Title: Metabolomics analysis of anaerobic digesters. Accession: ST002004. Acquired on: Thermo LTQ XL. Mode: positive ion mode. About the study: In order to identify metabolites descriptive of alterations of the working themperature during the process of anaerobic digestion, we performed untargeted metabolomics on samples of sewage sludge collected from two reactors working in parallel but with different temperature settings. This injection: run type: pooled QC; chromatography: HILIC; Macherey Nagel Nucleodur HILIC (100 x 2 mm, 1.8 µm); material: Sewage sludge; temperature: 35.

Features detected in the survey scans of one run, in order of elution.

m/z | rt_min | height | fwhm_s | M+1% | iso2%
204.967 | 11.56 | 3.7e4 | 37 | - | -
144.927 | 11.56 | 2.5e4 | 11 | - | -
434.008 | 11.56 | 1.8e4 | 11 | - | -
453.135 | 11.56 | 1.6e4 | 16 | - | -
262.981 | 11.58 | 1.0e5 | 122 | - | -
156.042 | 11.58 | 2.3e4 | 16 | - | -
413.084 | 11.58 | 1.9e4 | 8 | - | -
362.025 | 11.58 | 1.7e4 | 9 | - | -
268.188 | 11.58 | 1.0e4 | 7 | - | -
609.175 | 11.59 | 5.7e4 | 29 | - | -
597.172 | 11.59 | 2.5e4 | 33 | - | -
460.622 | 11.59 | 2.1e4 | 8 | - | -
308.106 | 11.59 | 2.1e4 | 12 | - | -
194.659 | 11.59 | 1.3e4 | 46 | - | -
286.970 | 11.61 | 2.9e4 | 21 | - | -
594.203 | 11.61 | 2.8e4 | 31 | - | -
382.949 | 11.61 | 2.2e4 | 22 | - | -
375.250 | 11.61 | 1.8e4 | 46 | - | -
443.630 | 11.61 | 1.0e4 | 6 | - | -
366.054 | 11.62 | 3.2e4 | 36 | - | -
78.955 | 11.62 | 2.7e4 | 17 | - | -
311.095 | 11.62 | 1.5e4 | 21 | - | -
201.026 | 11.62 | 9.8e3 | 7 | - | -
122.964 | 11.64 | 9.0e4 | 44 | - | -
346.052 | 11.64 | 9.0e4 | 44 | - | -
428.054 | 11.64 | 4.2e4 | 32 | - | -
260.928 | 11.64 | 3.6e4 | 22 | - | -
123.092 | 11.64 | 2.1e4 | 11 | - | -
218.033 | 11.64 | 2.0e4 | 11 | - | -
216.063 | 11.64 | 1.9e4 | 6 | - | -
382.028 | 11.64 | 1.8e4 | 11 | - | -
308.082 | 11.64 | 1.7e4 | 5 | - | -
374.963 | 11.64 | 1.0e4 | 4 | - | -
80.948 | 11.65 | 7.4e4 | 12 | - | -
88.075 | 11.65 | 6.9e4 | 54 | - | -
300.946 | 11.65 | 6.9e4 | 32 | - | -
148.060 | 11.65 | 4.2e4 | 13 | - | -
165.109 | 11.65 | 3.6e4 | 7 | - | -
286.106 | 11.65 | 2.1e4 | 32 | - | -
180.987 | 11.67 | 7.5e4 | 9 | - | -
268.103 | 11.68 | 2.5e4 | 20 | - | -
325.073 | 11.70 | 8.4e4 | 12 | - | -
98.919 | 11.70 | 1.8e4 | 30 | - | -
262.924 | 11.70 | 1.5e4 | 9 | - | -
391.225 | 11.70 | 1.1e4 | 13 | - | -
82.026 | 11.71 | 4.5e4 | 18 | - | -
594.207 | 11.71 | 2.0e4 | 5 | - | -
299.043 | 11.71 | 1.6e4 | 11 | - | -
386.073 | 11.71 | 1.1e4 | 13 | - | -
214.084 | 11.71 | 9.8e3 | 7 | - | -
120.964 | 11.73 | 2.9e4 | 14 | - | -
122.945 | 11.73 | 1.4e4 | 18 | - | -
106.045 | 11.73 | 1.3e4 | 4 | - | -
153.063 | 11.73 | 1.2e4 | 9 | - | -
165.109 | 11.74 | 3.4e4 | 11 | - | -
368.051 | 11.74 | 7.8e3 | 5 | - | -
218.943 | 11.76 | 1.4e5 | 45 | - | -
435.250 | 11.76 | 1.7e4 | 26 | - | -
59.061 | 11.76 | 1.3e4 | 11 | - | -
165.113 | 11.77 | 4.2e4 | 18 | - | -
203.972 | 11.77 | 2.8e4 | 39 | - | -
158.912 | 11.77 | 9.2e3 | 7 | - | -
146.094 | 11.78 | 1.2e4 | 5 | - | -
308.934 | 11.78 | 1.1e4 | 7 | - | -
239.044 | 11.80 | 3.9e4 | 11 | - | -
324.076 | 11.80 | 2.0e4 | 9 | - | -
321.047 | 11.80 | 1.4e4 | 9 | - | -
362.026 | 11.80 | 1.3e4 | 11 | - | -
104.070 | 11.80 | 1.2e4 | 4 | - | -
286.128 | 11.80 | 1.2e4 | 10 | - | -
408.070 | 11.80 | 1.1e4 | 14 | - | -
164.947 | 11.80 | 8.6e3 | 7 | - | -
316.920 | 11.80 | 8.1e3 | 15 | - | -
178.924 | 11.81 | 1.4e4 | 25 | - | -
77.071 | 11.81 | 1.3e4 | 11 | - | -
195.079 | 11.83 | 2.9e5 | 14 | - | -
121.974 | 11.83 | 1.5e4 | 11 | - | -
255.017 | 11.84 | 1.9e4 | 11 | - | -
413.084 | 11.84 | 1.7e4 | 8 | - | -
347.032 | 11.84 | 1.2e4 | 11 | - | -
201.026 | 11.84 | 1.1e4 | 6 | - | -
217.062 | 11.86 | 1.2e5 | 12 | - | -
212.106 | 11.86 | 4.6e4 | 11 | - | -
233.035 | 11.86 | 3.6e4 | 16 | - | -
277.062 | 11.86 | 1.3e4 | 26 | - | -
611.173 | 11.86 | 1.2e4 | 29 | - | -
330.060 | 11.86 | 9.2e3 | 6 | - | -
80.948 | 11.87 | 5.9e4 | 19 | - | -
186.999 | 11.87 | 1.6e4 | 7 | - | -
305.064 | 11.87 | 1.1e4 | 9 | - | -
112.896 | 11.87 | 8.5e3 | 7 | - | -
123.092 | 11.89 | 3.0e4 | 9 | - | -
82.026 | 11.89 | 2.8e4 | 15 | - | -
76.075 | 11.89 | 2.0e4 | 11 | - | -
308.103 | 11.89 | 1.6e4 | 5 | - | -
341.024 | 11.89 | 1.4e4 | 19 | - | -
164.920 | 11.89 | 8.7e3 | 11 | - | -
234.917 | 11.89 | 8.2e3 | 7 | - | -
256.973 | 11.89 | 8.2e3 | 7 | - | -
325.073 | 11.90 | 7.3e4 | 7 | - | -
165.109 | 11.90 | 3.6e4 | 10 | - | -
196.083 | 11.90 | 1.9e4 | 8 | - | -
326.067 | 11.92 | 6.0e4 | 14 | - | -
220.941 | 11.92 | 2.1e4 | 32 | - | -
64.014 | 11.92 | 2.1e4 | 11 | - | -
64.008 | 11.92 | 1.0e4 | 21 | - | -
269.101 | 11.92 | 9.8e3 | 6 | - | -
308.089 | 11.96 | 2.1e4 | 6 | - | -
101.071 | 11.98 | 2.4e4 | 19 | - | -
76.075 | 11.99 | 2.5e4 | 11 | - | -
286.098 | 11.99 | 1.2e4 | 11 | - | -
121.974 | 11.99 | 9.5e3 | 5 | - | -
325.073 | 12.01 | 8.0e4 | 16 | - | -
76.503 | 12.01 | 9.6e3 | 30 | - | -
105.996 | 12.02 | 2.8e4 | 6 | - | -
217.104 | 12.02 | 9.2e3 | 13 | - | -
138.938 | 12.03 | 5.2e4 | 70 | - | -
360.958 | 12.03 | 2.7e4 | 31 | - | -
347.054 | 12.03 | 9.3e3 | 6 | - | -
240.015 | 12.03 | 7.8e3 | 6 | - | -
82.026 | 12.05 | 2.8e4 | 21 | - | -
166.016 | 12.05 | 1.1e4 | 9 | - | -
165.113 | 12.06 | 5.5e4 | 16 | - | -
165.109 | 12.06 | 4.4e4 | 15 | - | -
265.112 | 12.06 | 1.7e4 | 12 | - | -
78.955 | 12.06 | 1.5e4 | 14 | - | -
104.107 | 12.08 | 2.4e5 | 13 | - | -
308.104 | 12.08 | 2.1e4 | 22 | - | -
331.081 | 12.08 | 2.1e4 | 12 | - | -
510.058 | 12.08 | 9.1e3 | 7 | - | -
601.189 | 12.09 | 2.1e4 | 20 | - | -
214.084 | 12.09 | 1.5e4 | 22 | - | -
77.071 | 12.09 | 1.2e4 | 15 | - | -
414.321 | 12.09 | 1.1e4 | 11 | - | -
80.948 | 12.11 | 4.9e4 | 12 | - | -
165.013 | 12.12 | 3.1e5 | 11 | - | -
96.921 | 12.12 | 6.2e4 | 71 | - | -
286.120 | 12.12 | 3.9e4 | 34 | - | -
471.354 | 12.12 | 1.6e4 | 13 | - | -
186.992 | 12.12 | 1.3e4 | 7 | - | -
286.102 | 12.12 | 1.1e4 | 5 | - | -
464.306 | 12.12 | 1.1e4 | 6 | - | -
65.013 | 12.12 | 9.0e3 | 5 | - | -
288.117 | 12.14 | 2.4e4 | 31 | - | -
80.993 | 12.14 | 1.6e4 | 14 | - | -
277.061 | 12.14 | 9.1e3 | 8 | - | -
128.953 | 12.15 | 1.7e4 | 11 | - | -
362.026 | 12.15 | 1.0e4 | 5 | - | -
326.066 | 12.17 | 6.7e4 | 38 | - | -
286.129 | 12.17 | 1.1e4 | 10 | - | -
140.068 | 12.17 | 1.1e4 | 10 | - | -
324.060 | 12.18 | 1.1e4 | 10 | - | -
308.088 | 12.20 | 2.4e4 | 27 | - | -
120.964 | 12.20 | 2.0e4 | 17 | - | -
311.095 | 12.20 | 1.5e4 | 48 | - | -
384.026 | 12.20 | 1.3e4 | 19 | - | -
286.123 | 12.21 | 1.9e4 | 5 | - | -
153.063 | 12.21 | 1.1e4 | 5 | - | -
294.929 | 12.21 | 8.3e3 | 8 | - | -
382.028 | 12.24 | 2.8e4 | 25 | - | -
402.047 | 12.24 | 1.1e4 | 14 | - | -
451.646 | 12.26 | 1.9e4 | 7 | - | -
595.197 | 12.26 | 1.8e4 | 84 | - | -
101.071 | 12.27 | 3.0e4 | 21 | - | -
118.086 | 12.27 | 2.1e4 | 9 | - | -
286.103 | 12.27 | 1.1e4 | 12 | - | -
286.254 | 12.27 | 8.1e3 | 15 | - | -
327.069 | 12.27 | 7.9e3 | 6 | - | -
105.995 | 12.29 | 2.3e4 | 21 | - | -
158.912 | 12.29 | 9.7e3 | 17 | - | -
308.089 | 12.30 | 2.1e4 | 10 | - | -
326.067 | 12.31 | 8.0e4 | 35 | - | -
81.988 | 12.31 | 6.5e4 | 6 | - | -
80.947 | 12.31 | 4.0e4 | 11 | - | -
697.523 | 12.31 | 2.0e4 | 13 | - | -
74.096 | 12.33 | 6.4e4 | 12 | - | -
165.109 | 12.33 | 6.3e4 | 12 | - | -
428.054 | 12.33 | 1.5e4 | 30 | - | -
719.503 | 12.33 | 8.7e3 | 9 | - | -
243.287 | 12.33 | 8.0e3 | 13 | - | -
288.117 | 12.34 | 2.5e4 | 35 | - | -
286.107 | 12.36 | 4.3e4 | 21 | - | -
308.104 | 12.36 | 2.6e4 | 16 | - | -
286.128 | 12.36 | 2.2e4 | 16 | - | -
324.064 | 12.36 | 1.9e4 | 4 | - | -
286.101 | 12.36 | 1.7e4 | 13 | - | -
324.061 | 12.36 | 1.4e4 | 13 | - | -
62.981 | 12.36 | 1.1e4 | 12 | - | -
234.917 | 12.36 | 1.0e4 | 16 | - | -
341.024 | 12.36 | 8.5e3 | 7 | - | -
593.201 | 12.37 | 1.6e5 | 78 | - | -
268.098 | 12.37 | 1.7e4 | 4 | - | -
593.702 | 12.37 | 1.3e4 | 13 | - | -
136.940 | 12.39 | 3.6e5 | 5 | - | -
192.141 | 12.39 | 7.6e4 | 34 | - | -
268.103 | 12.39 | 2.9e4 | 66 | - | -
610.178 | 12.39 | 1.5e4 | 49 | - | -
77.071 | 12.40 | 1.9e4 | 16 | - | -
332.074 | 12.40 | 1.1e4 | 7 | - | -
266.157 | 12.40 | 9.4e3 | 9 | - | -
344.167 | 12.42 | 2.7e5 | 48 | - | -
450.648 | 12.42 | 5.9e4 | 33 | 47 | -
178.125 | 12.42 | 4.7e4 | 27 | - | -
386.073 | 12.42 | 2.0e4 | 27 | - | -
459.137 | 12.42 | 1.8e4 | 20 | 73 | -
194.657 | 12.42 | 1.1e4 | 58 | - | -
277.061 | 12.42 | 9.0e3 | 19 | - | -
144.927 | 12.42 | 8.1e3 | 4 | - | -
325.073 | 12.43 | 9.6e4 | 25 | - | -
80.948 | 12.43 | 3.1e4 | 19 | - | -
82.026 | 12.43 | 2.5e4 | 13 | - | -
368.051 | 12.43 | 1.5e4 | 34 | - | -
611.172 | 12.43 | 1.4e4 | 22 | - | -
331.081 | 12.43 | 1.2e4 | 14 | - | -
151.096 | 12.43 | 1.1e4 | 27 | - | -
594.204 | 12.45 | 2.8e4 | 27 | - | -
90.091 | 12.45 | 8.7e3 | 14 | - | -
104.995 | 12.46 | 1.5e4 | 12 | - | -
212.086 | 12.48 | 3.1e4 | 65 | - | -
112.895 | 12.48 | 2.5e4 | 12 | - | -
164.114 | 12.48 | 1.6e4 | 5 | - | -
205.082 | 12.48 | 8.9e3 | 6 | - | -
117.113 | 12.48 | 8.6e3 | 7 | - | -
286.125 | 12.49 | 1.4e4 | 11 | - | -
414.321 | 12.49 | 1.2e4 | 12 | - | -
114.091 | 12.49 | 1.1e4 | 8 | - | -
308.082 | 12.49 | 1.1e4 | 16 | - | -
132.101 | 12.49 | 8.7e3 | 12 | - | -
136.940 | 12.51 | 3.9e5 | 44 | - | -
402.047 | 12.52 | 1.1e4 | 7 | - | -
140.001 | 12.54 | 7.7e4 | 27 | - | -
112.896 | 12.54 | 1.5e4 | 12 | - | -
286.094 | 12.54 | 1.1e4 | 6 | - | -
105.995 | 12.55 | 1.7e4 | 9 | - | -
473.339 | 12.55 | 1.7e4 | 4 | - | -
146.093 | 12.55 | 1.6e4 | 15 | - | -
219.098 | 12.55 | 1.4e4 | 12 | - | -
165.106 | 12.55 | 1.1e4 | 21 | - | -
294.929 | 12.55 | 1.1e4 | 7 | - | -
124.095 | 12.55 | 1.1e4 | 7 | - | -
288.110 | 12.57 | 1.6e5 | 123 | - | -
288.118 | 12.57 | 2.6e4 | 12 | - | -
260.044 | 12.57 | 1.6e4 | 5 | - | -
214.083 | 12.57 | 1.2e4 | 35 | - | -
420.280 | 12.57 | 9.3e3 | 17 | - | -
64.016 | 12.58 | 3.9e4 | 6 | - | -
286.121 | 12.58 | 3.4e4 | 47 | - | -
164.106 | 12.58 | 2.8e4 | 6 | - | -
104.994 | 12.58 | 1.9e4 | 5 | - | -
79.991 | 12.58 | 1.5e4 | 5 | - | -
286.107 | 12.60 | 3.4e4 | 16 | - | -
346.163 | 12.61 | 1.8e4 | 32 | - | -
308.088 | 12.61 | 1.7e4 | 19 | - | -
179.035 | 12.61 | 1.0e4 | 9 | - | -
193.143 | 12.61 | 9.6e3 | 14 | - | -
345.170 | 12.62 | 4.6e4 | 14 | - | -
325.072 | 12.65 | 7.6e4 | 12 | - | -
458.635 | 12.65 | 3.0e4 | 6 | - | -
324.061 | 12.65 | 1.1e4 | 5 | - | -
268.097 | 12.67 | 3.9e4 | 12 | - | -
222.152 | 12.67 | 1.6e4 | 60 | - | -
121.969 | 12.67 | 1.1e4 | 32 | - | -
199.180 | 12.68 | 7.9e3 | 10 | - | -
217.104 | 12.70 | 1.6e4 | 22 | - | -
324.077 | 12.70 | 1.3e4 | 6 | - | -
78.955 | 12.70 | 1.1e4 | 7 | - | -
412.080 | 12.70 | 8.6e3 | 11 | - | -
286.107 | 12.71 | 2.7e4 | 6 | - | -
60.045 | 12.71 | 1.1e4 | 10 | - | -
220.941 | 12.73 | 1.1e4 | 11 | - | -
362.025 | 12.73 | 1.0e4 | 28 | - | -
419.276 | 12.74 | 3.5e4 | 33 | - | -
65.019 | 12.74 | 3.4e4 | 15 | - | -
198.185 | 12.74 | 2.3e4 | 51 | - | -
243.287 | 12.76 | 8.7e3 | 6 | - | -
74.096 | 12.77 | 8.4e4 | 23 | - | -
546.399 | 12.77 | 1.1e4 | 20 | - | -
207.158 | 12.77 | 9.6e3 | 4 | - | -
269.100 | 12.79 | 1.0e4 | 6 | - | -
158.912 | 12.79 | 8.7e3 | 7 | - | -
286.108 | 12.80 | 2.9e4 | 12 | - | -
370.295 | 12.80 | 1.4e4 | 14 | - | -
165.109 | 12.82 | 8.9e4 | 30 | - | -
286.254 | 12.82 | 7.7e3 | 12 | - | -
326.067 | 12.83 | 6.7e4 | 14 | - | -
288.203 | 12.83 | 1.8e4 | 14 | - | -
82.944 | 12.83 | 9.1e3 | 12 | - | -
206.046 | 12.85 | 1.5e4 | 30 | - | -
507.328 | 12.86 | 3.5e4 | 90 | - | -
289.113 | 12.86 | 2.1e4 | 53 | - | -
78.955 | 12.86 | 1.4e4 | 4 | - | -
277.062 | 12.86 | 9.7e3 | 5 | - | -
449.216 | 12.88 | 3.1e4 | 24 | - | -
306.263 | 12.88 | 1.6e4 | 18 | - | -
308.103 | 12.88 | 1.4e4 | 12 | - | -
324.076 | 12.88 | 1.1e4 | 8 | - | -
451.150 | 12.89 | 1.2e4 | 18 | - | -
83.060 | 12.89 | 9.0e3 | 6 | - | -
286.123 | 12.91 | 3.1e4 | 16 | - | -
360.958 | 12.91 | 1.7e4 | 21 | - | -
117.113 | 12.91 | 1.3e4 | 52 | - | -
414.321 | 12.91 | 1.1e4 | 12 | - | -
324.061 | 12.91 | 1.0e4 | 19 | - | -
325.072 | 12.92 | 7.7e4 | 8 | - | -
118.086 | 12.92 | 3.1e4 | 31 | - | -
285.973 | 12.92 | 8.3e3 | 6 | - | -
146.093 | 12.94 | 1.8e4 | 16 | - | -
286.098 | 12.94 | 1.4e4 | 18 | - | -
120.968 | 12.94 | 1.1e4 | 10 | - | -
269.100 | 12.94 | 1.0e4 | 4 | - | -
398.002 | 12.94 | 8.9e3 | 13 | - | -
458.346 | 12.95 | 1.5e4 | 54 | - | -
234.917 | 12.95 | 9.6e3 | 13 | - | -
222.152 | 12.96 | 1.4e4 | 7 | - | -
268.097 | 12.98 | 2.4e4 | 17 | - | -
391.284 | 12.99 | 1.4e4 | 67 | - | -
104.107 | 13.01 | 4.4e4 | 33 | - | -
370.294 | 13.01 | 1.3e4 | 7 | - | -
163.132 | 13.01 | 9.6e3 | 6 | - | -
524.305 | 13.01 | 8.3e3 | 6 | - | -
326.068 | 13.02 | 4.9e4 | 11 | - | -
80.948 | 13.02 | 1.8e4 | 18 | - | -
402.046 | 13.02 | 1.1e4 | 24 | - | -
325.072 | 13.04 | 6.5e4 | 9 | - | -
286.107 | 13.04 | 2.5e4 | 5 | - | -
82.026 | 13.04 | 1.7e4 | 28 | - | -
611.353 | 13.05 | 2.3e4 | 6 | - | -
77.071 | 13.05 | 2.0e4 | 15 | - | -
268.103 | 13.05 | 1.9e4 | 38 | - | -
256.964 | 13.05 | 1.3e4 | 8 | - | -
508.331 | 13.05 | 1.2e4 | 50 | - | -
164.171 | 13.05 | 9.6e3 | 15 | - | -
179.035 | 13.05 | 9.1e3 | 11 | - | -
459.136 | 13.07 | 1.2e4 | 15 | - | -
123.091 | 13.10 | 2.7e5 | 37 | - | -
204.141 | 13.10 | 3.3e4 | 10 | - | -
165.109 | 13.11 | 1.2e5 | 13 | 8 | -
178.125 | 13.11 | 4.7e4 | 100 | - | -
118.086 | 13.11 | 4.0e4 | 50 | - | -
176.139 | 13.11 | 2.9e4 | 31 | - | -
406.073 | 13.11 | 1.2e4 | 16 | - | -
170.128 | 13.13 | 4.1e4 | 52 | - | -
269.101 | 13.13 | 9.6e3 | 7 | - | -
158.912 | 13.14 | 1.1e4 | 13 | - | -
325.072 | 13.16 | 4.9e4 | 4 | - | -
212.087 | 13.16 | 2.3e4 | 6 | - | -
274.273 | 13.16 | 1.2e4 | 9 | - | -
164.117 | 13.17 | 1.4e4 | 12 | - | -
420.280 | 13.17 | 9.5e3 | 17 | - | -
164.103 | 13.19 | 1.8e4 | 17 | - | -
286.099 | 13.19 | 1.5e4 | 28 | - | -
286.129 | 13.19 | 1.4e4 | 28 | - | -
164.113 | 13.20 | 6.4e4 | 11 | - | -
286.121 | 13.20 | 4.1e4 | 13 | - | -
325.072 | 13.22 | 4.9e4 | 5 | - | -
308.101 | 13.22 | 1.1e4 | 4 | - | -
370.295 | 13.22 | 1.0e4 | 34 | - | -
375.251 | 13.23 | 1.0e4 | 5 | - | -
268.998 | 13.23 | 8.2e3 | 8 | - | -
268.097 | 13.25 | 4.4e4 | 4 | - | -
305.156 | 13.25 | 9.6e3 | 6 | - | -
206.046 | 13.25 | 9.2e3 | 17 | - | -
273.167 | 13.25 | 8.3e3 | 10 | - | -
364.091 | 13.26 | 2.7e4 | 90 | - | -
508.331 | 13.26 | 1.2e4 | 29 | - | -
568.331 | 13.26 | 1.0e4 | 16 | - | -
325.072 | 13.31 | 5.4e4 | 7 | - | -
193.143 | 13.32 | 1.1e4 | 6 | - | -
480.280 | 13.32 | 9.8e3 | 12 | - | -
234.917 | 13.32 | 8.4e3 | 15 | - | -
384.025 | 13.32 | 8.2e3 | 6 | - | -
166.106 | 13.33 | 9.2e4 | 25 | - | -
96.921 | 13.33 | 3.7e4 | 22 | - | -
112.896 | 13.33 | 2.1e4 | 8 | - | -
164.099 | 13.33 | 1.2e4 | 17 | - | -
324.076 | 13.33 | 1.0e4 | 20 | - | -
98.975 | 13.35 | 1.4e4 | 8 | - | -
164.121 | 13.35 | 9.8e3 | 13 | - | -
326.068 | 13.36 | 4.2e4 | 20 | - | -
123.091 | 13.38 | 3.9e5 | 35 | - | -
269.101 | 13.38 | 8.0e3 | 8 | - | -
305.157 | 13.39 | 1.0e4 | 8 | - | -
655.385 | 13.39 | 8.2e3 | 12 | - | -
88.075 | 13.41 | 9.5e4 | 81 | - | -
325.073 | 13.41 | 5.1e4 | 19 | - | -
286.107 | 13.41 | 2.7e4 | 15 | - | -
104.107 | 13.41 | 2.7e4 | 8 | - | -
179.035 | 13.41 | 8.4e3 | 12 | - | -
101.071 | 13.42 | 4.2e4 | 43 | - | -
64.016 | 13.42 | 2.6e4 | 6 | - | -
60.045 | 13.42 | 1.4e4 | 20 | - | -
414.321 | 13.42 | 1.0e4 | 19 | - | -
146.018 | 13.42 | 9.9e3 | 8 | - | -
524.306 | 13.44 | 1.3e4 | 8 | - | -
80.948 | 13.44 | 1.2e4 | 24 | - | -
672.173 | 13.44 | 1.2e4 | 7 | - | -
398.002 | 13.44 | 1.0e4 | 9 | - | -
59.047 | 13.44 | 8.8e3 | 12 | - | -
463.302 | 13.45 | 3.3e4 | 60 | - | -
118.086 | 13.45 | 3.2e4 | 5 | - | -
